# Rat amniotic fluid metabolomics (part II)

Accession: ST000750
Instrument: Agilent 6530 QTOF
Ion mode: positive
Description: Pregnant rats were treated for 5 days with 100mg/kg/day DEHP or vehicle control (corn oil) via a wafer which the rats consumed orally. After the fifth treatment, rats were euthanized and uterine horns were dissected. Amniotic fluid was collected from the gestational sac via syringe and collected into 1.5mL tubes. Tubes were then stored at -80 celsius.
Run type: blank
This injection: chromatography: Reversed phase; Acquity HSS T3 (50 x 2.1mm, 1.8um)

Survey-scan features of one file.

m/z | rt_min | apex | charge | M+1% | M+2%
301.142 | 20.10 | 9.2e4 | 1 | 16 | 3
167.022 | 20.10 | 3.6e4 | - | - | -
531.220 | 20.20 | 4.3e4 | 1 | 28 | 7
463.233 | 20.21 | 5.2e4 | 1 | 28 | -
305.137 | 20.26 | 9.1e4 | 1 | 18 | -
432.312 | 20.36 | 1.7e5 | 1 | 29 | 5
472.304 | 20.36 | 1.1e5 | 1 | 30 | 6
414.301 | 20.36 | 1.0e5 | 1 | 29 | 5
488.270 | 20.36 | 8.4e4 | 1 | 28 | 6
365.137 | 20.50 | 7.9e4 | 1 | 22 | -
300.290 | 20.55 | 4.5e4 | 1 | 22 | 3
301.142 | 20.68 | 2.3e5 | 1 | 18 | 3
450.322 | 20.73 | 8.2e4 | 1 | 29 | 5
472.304 | 20.73 | 4.4e4 | 1 | 29 | 5
244.639 | 20.74 | 4.2e4 | 2 | 29 | -
432.312 | 20.74 | 3.1e4 | 1 | 33 | 6
335.127 | 20.75 | 6.8e4 | 1 | 18 | -
301.142 | 20.84 | 3.1e5 | 1 | 17 | 2
279.160 | 20.84 | 3.1e4 | 1 | 17 | -
167.013 | 20.89 | 3.5e4 | - | - | -
239.164 | 20.97 | 5.8e4 | 1 | 15 | -
424.343 | 21.04 | 2.3e5 | 1 | 26 | 4
293.209 | 21.13 | 3.2e4 | 1 | 19 | 11
339.250 | 21.19 | 2.8e4 | 1 | 22 | -
373.236 | 21.20 | 3.8e4 | 1 | 26 | -
400.343 | 21.31 | 1.5e5 | 1 | 25 | 4
468.309 | 21.31 | 6.2e4 | 1 | 24 | 6
490.291 | 21.31 | 3.6e4 | 1 | 25 | -
253.632 | 21.32 | 4.3e4 | 2 | 28 | -
269.209 | 21.37 | 6.5e4 | 1 | 15 | -
125.987 | 21.41 | 4.5e5 | - | - | -
84.960 | 21.42 | 1.4e5 | - | - | -
293.209 | 21.48 | 2.9e4 | 1 | 19 | -
583.255 | 21.49 | 5.5e4 | 1 | 36 | 7
645.295 | 21.50 | 3.6e4 | 1 | 41 | 11
426.358 | 21.51 | 2.7e5 | 1 | 27 | 5
319.225 | 21.51 | 1.7e5 | 1 | 19 | -
279.232 | 21.51 | 1.2e5 | 1 | 20 | 4
468.310 | 21.56 | 5.9e5 | 1 | 23 | 4
490.292 | 21.56 | 4.5e5 | 1 | 24 | 5
